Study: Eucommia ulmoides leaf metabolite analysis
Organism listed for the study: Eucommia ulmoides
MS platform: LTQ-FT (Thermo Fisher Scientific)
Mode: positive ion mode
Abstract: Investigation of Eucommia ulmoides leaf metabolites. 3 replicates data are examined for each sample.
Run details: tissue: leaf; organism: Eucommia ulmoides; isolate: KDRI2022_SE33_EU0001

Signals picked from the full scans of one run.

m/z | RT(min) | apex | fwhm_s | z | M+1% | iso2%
465.103 | 31.80 | 5.9e5 | 15 | 1 | 28 | 3
951.182 | 31.83 | 7.5e4 | 11 | 1 | 40 | 13
487.085 | 31.86 | 2.2e5 | 17 | 1 | 18 | -
465.088 | 31.86 | 9.1e4 | 13 | 1 | 21 | -
235.181 | 31.89 | 9.7e4 | 29 | - | - | -
235.181 | 32.43 | 8.2e4 | 11 | - | - | -
595.166 | 32.45 | 5.8e5 | 13 | 1 | 38 | 5
617.148 | 32.45 | 2.4e5 | 13 | 1 | 26 | 5
595.142 | 32.45 | 1.0e5 | 13 | 1 | 34 | 4
378.035 | 32.55 | 1.5e5 | 29 | - | - | -
689.133 | 32.55 | 9.5e4 | 10 | 1 | 39 | -
667.121 | 32.55 | 7.5e4 | 10 | 1 | 31 | -
667.151 | 32.58 | 4.4e5 | 10 | 1 | 38 | 6
769.147 | 32.62 | 1.1e5 | 15 | 1 | 37 | 10
505.265 | 32.70 | 1.5e5 | 12 | 1 | 25 | -
538.229 | 32.77 | 1.0e5 | 11 | 1 | 18 | -
551.103 | 32.86 | 4.7e6 | 14 | 1 | 24 | 3
551.084 | 32.89 | 6.7e5 | 14 | 1 | 32 | 3
1101.202 | 32.91 | 4.3e5 | 13 | 1 | 49 | 21
551.113 | 32.91 | 3.7e5 | 14 | 1 | 18 | 36
552.099 | 32.91 | 1.7e5 | 14 | 1 | 5 | 20
235.181 | 32.91 | 1.1e5 | 63 | - | - | -
1101.120 | 32.91 | 8.1e4 | 14 | 1 | 55 | 16
573.086 | 32.93 | 4.7e5 | 20 | 1 | 23 | 4
1123.184 | 32.93 | 3.1e5 | 17 | 1 | 52 | 21
376.038 | 32.93 | 2.0e5 | 52 | - | - | -
573.063 | 32.93 | 8.7e4 | 20 | 1 | 20 | -
570.077 | 32.96 | 8.0e4 | 20 | 2 | 79 | -
235.181 | 33.15 | 1.1e5 | 48 | - | - | -
428.249 | 33.18 | 2.1e5 | 10 | 1 | 16 | -
433.205 | 33.18 | 1.6e5 | 10 | 1 | 14 | -
235.181 | 33.21 | 8.0e4 | 7 | - | - | -
376.038 | 33.42 | 1.8e5 | 58 | 1 | 20 | 2
573.195 | 33.48 | 1.1e5 | 13 | 1 | 26 | -
568.239 | 33.48 | 7.8e4 | 13 | 1 | 31 | -
729.277 | 33.52 | 1.6e5 | 12 | 1 | 43 | -
764.314 | 33.52 | 1.2e5 | 12 | 1 | 46 | 8
769.269 | 33.52 | 1.1e5 | 12 | 1 | 43 | -
373.222 | 33.88 | 3.1e5 | 12 | 1 | 14 | -
395.204 | 33.88 | 1.9e5 | 8 | 1 | 14 | -
433.205 | 33.88 | 8.7e4 | 11 | 1 | 19 | -
428.249 | 33.88 | 8.5e4 | 11 | - | - | -
729.276 | 33.94 | 1.1e5 | 16 | 1 | 44 | 11
235.180 | 33.97 | 9.9e4 | 30 | - | - | -
551.103 | 34.01 | 6.6e5 | 10 | 1 | 25 | 3
573.086 | 34.01 | 1.2e5 | 10 | 1 | 22 | -
471.090 | 34.03 | 1.1e5 | 12 | 1 | 19 | -
551.083 | 34.03 | 8.4e4 | 10 | 1 | 40 | -
449.108 | 34.06 | 3.2e5 | 12 | 1 | 23 | -
453.118 | 34.09 | 1.4e5 | 19 | - | - | -
435.129 | 34.17 | 1.2e5 | 5 | 1 | 23 | -
922.257 | 34.17 | 9.0e4 | 14 | 1 | 45 | 18
435.129 | 34.23 | 1.3e5 | 9 | 1 | 21 | -
376.038 | 34.29 | 1.7e5 | 19 | - | - | -
769.269 | 34.40 | 2.3e5 | 11 | 1 | 44 | 11
764.314 | 34.40 | 2.2e5 | 11 | 1 | 50 | 7
729.276 | 34.40 | 1.2e5 | 15 | 1 | 42 | 10
235.181 | 34.43 | 1.2e5 | 34 | - | - | -
551.104 | 34.58 | 2.0e5 | 8 | 1 | 24 | -
235.181 | 34.71 | 9.7e4 | 9 | - | - | -
376.038 | 34.75 | 2.0e5 | 19 | 1 | 22 | -
235.181 | 34.92 | 1.1e5 | 7 | - | - | -
535.109 | 34.97 | 5.1e6 | 10 | 1 | 20 | 2
535.089 | 34.97 | 8.3e5 | 10 | 1 | 20 | 2
557.091 | 34.97 | 5.0e5 | 11 | 1 | 24 | 4
1091.193 | 34.97 | 2.8e5 | 8 | 1 | 57 | 21
267.549 | 34.97 | 2.5e5 | 7 | - | - | -
376.038 | 34.97 | 2.3e5 | 12 | 1 | 17 | 81
1069.212 | 34.97 | 2.3e5 | 8 | 1 | 50 | 17
235.181 | 34.97 | 1.4e5 | 32 | - | - | -
1086.238 | 34.97 | 1.3e5 | 10 | 1 | 58 | 12
554.082 | 34.97 | 8.2e4 | 8 | 2 | 40 | -
461.239 | 34.99 | 9.1e4 | 8 | - | - | -
545.192 | 35.06 | 5.5e5 | 9 | 1 | 32 | 5
545.172 | 35.09 | 1.1e5 | 9 | 1 | 22 | -
1030.466 | 35.11 | 7.5e4 | 9 | 1 | 48 | 14
535.109 | 35.38 | 5.6e5 | 10 | 1 | 18 | 3
459.223 | 35.38 | 1.6e5 | 10 | 1 | 20 | -
557.091 | 35.38 | 1.1e5 | 10 | 1 | 21 | -
481.205 | 35.38 | 7.4e4 | 8 | - | - | -
235.181 | 35.45 | 1.2e5 | 41 | 1 | 15 | -
995.354 | 35.56 | 1.9e5 | 9 | 1 | 53 | 15
990.399 | 35.56 | 1.3e5 | 9 | 1 | 51 | -
235.181 | 35.56 | 9.5e4 | 13 | 1 | 10 | -
535.109 | 35.67 | 1.1e5 | 11 | - | - | -
376.038 | 35.80 | 1.7e5 | 15 | - | - | -
442.265 | 35.82 | 3.4e5 | 8 | 1 | 20 | -
447.220 | 35.82 | 2.6e5 | 8 | 1 | 10 | -
871.453 | 35.82 | 1.2e5 | 6 | - | - | -
866.498 | 35.82 | 9.9e4 | 6 | 1 | 55 | -
235.181 | 35.97 | 1.0e5 | 31 | - | - | -
541.143 | 36.00 | 9.2e4 | 10 | 1 | 28 | -
519.161 | 36.03 | 5.8e5 | 12 | 1 | 25 | 3
519.143 | 36.03 | 9.6e4 | 12 | 1 | 20 | -
447.220 | 36.05 | 2.2e5 | 17 | - | - | -
442.265 | 36.05 | 1.9e5 | 17 | - | - | -
899.484 | 36.14 | 2.8e5 | 9 | 1 | 40 | 15
439.254 | 36.14 | 2.3e5 | 9 | 1 | 18 | -
894.529 | 36.14 | 1.7e5 | 9 | 1 | 40 | -
585.312 | 36.14 | 1.5e5 | 9 | - | - | -
